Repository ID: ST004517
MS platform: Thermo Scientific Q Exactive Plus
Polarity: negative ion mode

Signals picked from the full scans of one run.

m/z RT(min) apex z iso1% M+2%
621.1299 12.96 1.3e5 - - -
430.2269 12.96 1.1e5 - - -
613.1274 12.96 1.1e5 - - -
413.1979 12.96 9.2e4 - - -
277.1810 12.96 1.2e5 - - -
639.1206 12.97 1.4e5 - - -
605.3130 12.97 1.2e5 - - -
438.2624 12.98 4.1e5 1 21 -
309.2072 12.98 2.2e5 - - -
549.3448 12.98 1.9e5 - - -
692.1619 12.98 1.4e5 - - -
500.2775 12.98 1.2e5 1 36 -
357.2282 12.98 9.7e4 - - -
454.2804 13.00 6.9e5 1 22 -
489.1301 13.00 5.3e5 1 17 -
427.2618 13.00 4.9e5 - - -
673.1444 13.00 3.8e5 1 16 -
285.2070 13.00 3.2e5 - - -
507.3095 13.00 2.9e5 1 33 24
498.2830 13.00 2.8e5 - - -
670.1408 13.00 2.7e5 1 32 -
528.1414 13.00 2.3e5 - - -
883.5538 13.00 2.1e5 - - -
523.3642 13.00 1.9e5 1 27 -
578.2173 13.00 1.3e5 1 58 -
701.4692 13.00 1.3e5 1 35 -
112.9881 13.00 1.2e5 - - -
409.2959 13.00 1.2e5 - - -
109.3237 13.00 1.2e5 - - -
645.3252 13.00 1.2e5 1 23 -
810.5737 13.00 9.8e4 1 46 -
475.2352 13.00 9.0e4 - - -
718.4599 13.00 8.9e4 - - -
436.9971 13.00 8.4e4 - - -
84.0089 13.01 8.0e5 - - -
313.2384 13.01 4.5e5 1 19 -
699.1376 13.01 4.1e5 1 26 -
527.2602 13.01 2.9e5 1 28 -
571.1134 13.01 2.4e5 1 19 -
539.3403 13.01 2.2e5 1 33 -
449.2429 13.01 1.3e5 - - -
796.5577 13.01 1.2e5 1 41 -
605.2023 13.01 1.1e5 1 51 29
873.5967 13.01 9.6e4 - - -
614.3716 13.01 8.3e4 - - -
480.2789 13.01 8.0e4 - - -
531.3326 13.02 4.4e5 1 31 -
827.6640 13.02 3.9e5 1 61 -
520.3641 13.02 3.5e5 1 36 -
485.3268 13.02 3.3e5 1 35 -
609.1326 13.02 2.2e5 - - -
243.1964 13.02 1.7e5 - - -
437.2661 13.02 1.5e5 - - -
233.0608 13.02 1.4e5 - - -
471.3238 13.02 1.4e5 - - -
404.2472 13.02 1.2e5 - - -
405.2646 13.02 1.2e5 - - -
565.2825 13.02 9.5e4 - - -
570.3437 13.02 8.8e4 - - -
656.1658 13.04 4.6e5 1 26 -
469.1076 13.04 3.5e5 - - -
634.1451 13.04 2.0e5 - - -
215.1652 13.04 1.1e5 - - -
504.3693 13.04 9.7e4 - - -
1127.9501 13.05 7.0e5 1 77 30
527.3046 13.05 2.2e5 1 31 -
1144.9404 13.05 1.4e5 1 64 -
703.1329 13.05 1.1e5 - - -
491.3380 13.05 9.6e4 - - -
499.3085 13.05 9.2e4 - - -
551.1276 13.05 9.1e4 - - -
455.2415 13.06 3.0e5 1 21 -
311.2229 13.06 2.2e5 - - -
737.1571 13.06 1.6e5 1 24 -
763.1726 13.07 1.8e5 1 25 -
293.2123 13.07 1.3e5 1 28 -
409.3434 13.08 7.6e5 1 23 -
383.2415 13.08 5.1e5 1 20 -
309.2073 13.08 4.7e5 1 17 -
400.2703 13.08 4.2e5 - - -
592.1536 13.08 3.9e5 1 24 -
1041.8950 13.08 3.8e5 1 61 25
570.1330 13.08 1.9e5 - - -
635.1255 13.08 1.8e5 1 25 -
422.2525 13.08 1.4e5 - - -
577.2813 13.08 1.4e5 1 29 -
229.1445 13.08 1.3e5 - - -
467.3374 13.08 9.9e4 - - -
415.1788 13.08 8.7e4 - - -
451.2287 13.08 8.4e4 - - -
389.2693 13.10 9.4e5 1 24 -
681.1676 13.10 6.6e5 1 22 -
457.2572 13.10 6.4e5 1 29 -
474.2859 13.10 3.7e5 1 28 22
720.1786 13.10 2.9e5 1 26 -
313.0785 13.10 2.6e5 - - -
698.1575 13.10 1.8e5 - - -
496.2676 13.10 1.4e5 - - -
933.2421 13.10 1.3e5 - - -
303.1966 13.10 1.1e5 - - -
535.2003 13.10 1.0e5 - - -
525.2447 13.10 1.0e5 - - -
433.2957 13.10 9.8e4 - - -
334.2058 13.11 1.9e5 1 19 -
519.1298 13.11 1.6e5 - - -
639.1208 13.11 8.3e4 - - -
572.1313 13.13 8.1e5 1 21 -
550.1108 13.13 4.3e5 1 18 -
295.1916 13.13 9.8e4 - - -
827.1875 13.13 8.7e4 - - -
577.1352 13.13 2.1e5 - - -
456.1337 13.13 1.2e5 - - -
477.3583 13.13 8.0e4 - - -
479.3379 13.14 4.7e5 1 31 -
699.1374 13.14 1.3e5 1 24 -
295.2278 13.15 3.5e5 1 20 -
392.2629 13.15 2.9e5 1 32 -
258.9159 13.15 1.6e5 - - -
443.3489 13.15 1.4e5 - - -
326.9032 13.15 1.4e5 - - -
603.2973 13.15 8.5e4 1 27 -
977.2526 13.15 8.1e4 - - -
617.1549 13.16 8.8e5 - - -
656.1660 13.16 4.3e5 1 26 -
575.1193 13.16 3.2e5 1 29 -
634.1453 13.16 2.6e5 1 21 -
784.2137 13.16 1.4e5 - - -
433.3321 13.16 1.2e5 1 32 -
762.1918 13.16 1.1e5 - - -
146.9235 13.16 8.9e4 - - -
185.9496 13.17 2.2e5 - - -
509.2966 13.17 7.9e4 - - -
323.2228 13.19 9.6e4 - - -
636.1433 13.19 8.3e5 1 22 -
614.1226 13.19 4.0e5 - - -
333.1354 13.19 1.4e5 1 14 -
277.1445 13.19 1.3e5 - - -
665.1199 13.19 9.6e4 - - -
372.1461 13.19 8.6e4 - - -
520.3641 13.20 1.8e5 1 34 -
763.1714 13.20 1.2e5 1 24 -
801.1929 13.20 9.5e4 1 21 -
391.2853 13.21 2.7e5 1 24 -
464.1595 13.21 2.7e5 1 30 -
425.1488 13.21 2.0e5 - - -
809.2162 13.21 1.5e5 - - -
407.1382 13.21 1.1e5 - - -
681.1674 13.22 8.4e5 1 25 3
495.3326 13.22 7.6e5 1 33 5
485.3270 13.22 4.3e5 1 35 -
720.1784 13.22 3.3e5 1 25 -
531.3326 13.22 2.4e5 1 31 -
517.3148 13.22 1.8e5 1 22 -
698.1578 13.22 1.7e5 1 25 -
361.1328 13.22 1.5e5 - - -
534.3437 13.22 1.2e5 1 32 -
553.3153 13.22 8.2e4 - - -
822.6699 13.24 5.9e5 1 56 18
800.6485 13.24 3.3e5 1 49 -
773.6289 13.24 1.6e5 - - -
851.6720 13.24 1.6e5 1 55 -
491.3377 13.24 1.4e5 1 43 -
87.0730 13.24 1.2e5 - - -
700.1559 13.25 6.4e5 1 28 -
678.1352 13.25 3.0e5 - - -
270.2077 13.25 2.7e5 - - -
419.2803 13.25 1.4e5 - - -
550.1107 13.27 1.4e5 - - -
173.9262 13.27 1.3e5 - - -
297.1530 13.28 8.4e5 1 16 5
745.1803 13.28 4.1e5 1 26 -
784.2140 13.28 2.3e5 1 28 -
762.1926 13.28 1.5e5 1 23 -
192.9289 13.28 1.5e5 - - -
497.3486 13.29 1.7e5 1 38 14
497.2945 13.29 1.6e5 1 30 -
549.2894 13.29 1.2e5 1 36 -
759.5333 13.29 8.9e4 1 60 20
538.1788 13.29 8.4e4 1 32 -
439.2466 13.29 8.2e4 1 25 -
463.3793 13.30 5.0e5 1 32 5
462.3221 13.30 1.1e5 - - -
697.5624 13.30 7.9e4 1 46 -
725.1576 13.31 6.9e5 1 25 -
764.1908 13.31 3.2e5 1 24 -
742.1477 13.31 1.7e5 - - -
339.2153 13.32 5.8e5 1 18 -
479.3378 13.32 4.4e5 1 32 -
809.2163 13.32 2.5e5 1 29 -
572.1313 13.32 2.1e5 1 21 -
407.2027 13.32 1.4e5 - - -
477.3585 13.32 1.1e5 - - -
371.1528 13.32 9.4e4 - - -
848.2530 13.33 1.3e5 1 27 -
587.1039 13.33 1.2e5 - - -
315.2541 13.33 1.1e5 - - -
826.2069 13.33 8.7e4 1 28 -
636.1435 13.34 8.9e5 1 22 4
614.1228 13.34 5.6e5 1 19 -
540.3305 13.34 3.4e5 - - -
447.1613 13.34 1.3e5 1 19 -
789.1932 13.35 3.8e5 1 27 -
828.2054 13.35 2.0e5 1 30 -
267.1969 13.35 1.3e5 1 17 -
806.1839 13.35 1.2e5 1 26 -
541.3203 13.35 9.0e5 1 33 -
363.2155 13.35 3.6e5 1 21 -
845.2429 13.35 3.1e5 1 44 -
257.2125 13.35 1.9e5 - - -
469.3324 13.35 1.8e5 1 35 -
431.2029 13.35 8.8e4 - - -
873.2559 13.37 1.2e5 - - -
378.2321 13.37 2.6e5 1 19 -
84.0078 13.38 2.1e5 - - -
651.1162 13.38 1.5e5 - - -
391.2253 13.38 1.1e5 - - -
588.1295 13.38 9.4e4 - - -
678.1350 13.39 6.8e5 1 21 3
581.0134 13.39 1.3e5 - - -
853.2318 13.39 1.2e5 1 34 -
729.1321 13.39 1.1e5 - - -
571.1393 13.39 1.1e5 - - -
491.3378 13.39 9.7e4 - - -
411.3591 13.40 3.4e5 1 26 -
221.1547 13.41 2.6e5 1 13 -
285.2072 13.41 9.9e4 - - -
497.2833 13.41 8.6e4 - - -
439.2465 13.42 3.7e5 1 22 -
337.2385 13.42 1.3e5 1 20 -
635.1518 13.44 6.4e5 - - -
742.1478 13.44 4.0e5 - - -
485.1157 13.44 1.6e5 1 32 15
652.1422 13.44 1.5e5 - - -
253.9371 13.44 1.0e5 - - -
674.1628 13.45 2.7e5 1 25 -
645.0260 13.45 1.2e5 - - -
389.1971 13.45 1.2e5 - - -
394.8905 13.45 9.6e4 - - -
647.0229 13.45 8.3e4 - - -
191.0075 13.46 5.9e5 1 7 -
621.1248 13.46 5.1e5 1 36 -
1197.2755 13.46 3.2e5 1 75 -
745.1805 13.46 1.7e5 - - -
80.0118 13.46 1.6e5 - - -
305.2123 13.46 1.6e5 - - -
463.3794 13.46 1.5e5 1 28 -
793.1681 13.46 1.2e5 1 34 -
715.1289 13.46 1.1e5 - - -
784.2140 13.46 1.0e5 1 22 -
80.5754 13.46 8.0e4 - - -
269.2124 13.47 3.1e5 1 18 -
478.2939 13.47 9.4e4 1 27 -
461.3274 13.47 9.3e4 1 31 -
699.1644 13.48 5.9e5 - - -
738.1755 13.48 3.9e5 1 28 -
471.3479 13.48 2.5e5 1 34 -
303.2178 13.48 2.5e5 - - -
247.1704 13.49 8.5e5 1 13 -
828.2051 13.49 5.4e5 1 28 6
469.2572 13.49 3.6e5 1 21 -
806.1836 13.49 2.8e5 1 30 -
499.3100 13.49 2.7e5 1 33 -
716.1555 13.49 1.9e5 - - -
243.1966 13.49 1.8e5 - - -
779.1637 13.49 8.6e4 1 20 29
347.2438 13.50 3.4e5 1 19 -
436.2834 13.50 3.1e5 - - -
543.3364 13.50 2.5e5 1 32 7
294.2156 13.50 1.5e5 1 11 -
809.2162 13.50 1.2e5 - - -
462.1805 13.50 1.1e5 1 30 -
391.2702 13.51 2.9e5 - - -
435.2964 13.51 1.8e5 - - -
479.3223 13.51 1.0e5 - - -
853.2319 13.53 5.7e5 1 30 5
763.1988 13.53 3.3e5 - - -
892.2451 13.53 3.0e5 1 31 -
802.2107 13.53 2.8e5 1 32 -
870.2230 13.53 2.0e5 1 29 -
780.1905 13.53 1.5e5 - - -
328.2495 13.53 1.5e5 - - -
597.1328 13.54 4.0e5 1 21 7
495.2791 13.54 1.1e5 1 31 -
636.1433 13.54 1.1e5 - - -
307.1224 13.55 3.1e5 1 13 11
373.0452 13.55 2.7e5 - - -
477.3222 13.55 1.0e5 - - -
293.2124 13.56 8.4e5 - - -
917.2482 13.56 3.1e5 1 30 -
827.2135 13.56 2.6e5 - - -
866.2505 13.56 2.5e5 1 36 -
956.2433 13.56 1.6e5 1 37 -
276.1969 13.56 1.6e5 - - -
844.2287 13.56 1.4e5 1 30 -
934.2393 13.56 1.3e5 1 32 -
343.2853 13.57 9.0e4 - - -
419.0507 13.57 8.2e4 - - -
661.1449 13.59 9.4e5 1 21 4
481.2993 13.59 5.7e5 1 30 5
365.2309 13.59 4.9e5 1 20 -
700.1558 13.59 3.7e5 1 25 -
981.2455 13.59 2.5e5 1 34 -
930.2665 13.59 2.1e5 - - -
891.2535 13.59 2.0e5 - - -
678.1351 13.59 1.8e5 - - -
433.2183 13.59 1.4e5 1 19 -
908.2454 13.59 1.3e5 - - -
1020.2579 13.59 1.1e5 - - -
817.5767 13.59 9.4e4 1 38 -
998.2361 13.59 8.3e4 - - -
115.9207 13.60 6.0e5 - - -
328.2494 13.60 4.9e5 1 18 -
523.3641 13.60 1.4e5 1 35 -
645.0261 13.60 1.3e5 1 22 63
764.1908 13.61 5.3e5 1 26 5
538.1788 13.61 4.7e5 1 37 14
742.1480 13.61 3.0e5 1 22 -
435.1516 13.61 1.5e5 1 38 -
955.2519 13.61 1.2e5 - - -
1045.2610 13.61 1.1e5 - - -
994.2644 13.61 9.6e4 1 40 -
972.2430 13.61 9.1e4 - - -
348.2214 13.61 9.1e4 1 22 -
575.3024 13.61 8.9e4 1 38 -
416.2841 13.62 1.1e5 1 25 -
285.2436 13.63 9.0e5 1 18 2
353.2312 13.63 8.2e4 - - -
479.3378 13.64 2.1e5 1 31 -
234.1501 13.64 1.9e5 - - -
709.0386 13.64 1.2e5 1 26 61
789.1929 13.64 8.3e5 1 28 4
828.2050 13.64 4.5e5 1 28 5
806.1837 13.64 2.5e5 1 23 -
419.3166 13.66 1.4e5 1 25 -
212.9372 13.67 1.5e5 - - -
853.2318 13.67 5.4e5 1 30 4
892.2451 13.67 3.1e5 1 31 -
248.9606 13.67 2.4e5 - - -
870.2229 13.67 2.3e5 1 25 -
365.9931 13.67 8.2e4 - - -
271.2280 13.69 2.1e5 1 18 -
347.2591 13.69 1.0e5 1 20 -
471.3481 13.69 8.6e4 1 35 -
917.2480 13.70 3.5e5 1 34 7
469.2264 13.70 2.1e5 1 25 -
956.2431 13.70 2.0e5 1 35 9
934.2392 13.70 1.6e5 1 31 -
112.9878 13.70 9.9e4 - - -
469.3321 13.71 2.2e5 1 35 -
1020.2580 13.71 1.3e5 1 41 -
998.2365 13.71 1.1e5 1 33 -
515.3379 13.71 8.2e4 1 35 -
243.1965 13.72 5.4e5 1 14 -
981.2455 13.72 2.3e5 1 36 6
346.2386 13.72 2.1e5 1 24 -
363.2753 13.72 1.3e5 1 24 -
475.3427 13.72 1.1e5 1 31 -
375.2540 13.72 9.2e4 - - -
645.3254 13.73 2.2e5 1 32 8
112.9874 13.74 8.7e4 - - -
312.2545 13.75 2.6e5 1 20 -
165.0408 13.75 2.0e5 - - -
551.3049 13.75 1.2e5 1 36 -
84.0090 13.76 5.5e5 - - -
144.9235 13.76 4.4e5 - - -
1045.2607 13.76 1.9e5 1 36 -
355.9586 13.76 1.2e5 - - -
891.2535 13.76 9.8e4 - - -
287.9715 13.77 2.1e5 - - -
173.9785 13.77 1.7e5 - - -
326.9823 13.77 1.5e5 - - -
1109.2545 13.77 1.2e5 1 36 -
251.9481 13.77 1.1e5 - - -
151.9965 13.78 3.0e5 - - -
152.9781 13.78 2.3e5 - - -
219.9840 13.78 1.7e5 - - -
258.9949 13.78 1.1e5 - - -
538.1787 13.78 1.0e5 1 34 14
955.2519 13.78 1.0e5 - - -
84.9907 13.79 8.6e5 - - -
180.9733 13.79 2.3e5 - - -
101.9808 13.79 5.2e5 - - -
367.1093 13.79 2.0e5 1 20 -
299.0957 13.79 2.0e5 - - -
316.9476 13.79 1.4e5 - - -
432.2790 13.79 1.3e5 - - -
328.0985 13.79 1.0e5 1 16 -
318.0697 13.79 1.0e5 - - -
482.2708 13.79 1.0e5 - - -
169.0255 13.80 6.1e5 1 6 -
295.2279 13.80 5.4e5 1 19 2
132.8679 13.80 1.3e5 - - -
524.3051 13.83 2.8e5 1 31 5
331.2313 13.83 2.6e5 1 21 -
317.2333 13.83 2.0e5 - - -
537.3280 13.84 4.3e5 1 25 -
361.2595 13.84 3.5e5 1 18 -
576.3386 13.84 1.8e5 1 31 -
485.3271 13.84 1.8e5 1 31 -
524.1961 13.84 1.6e5 1 41 13
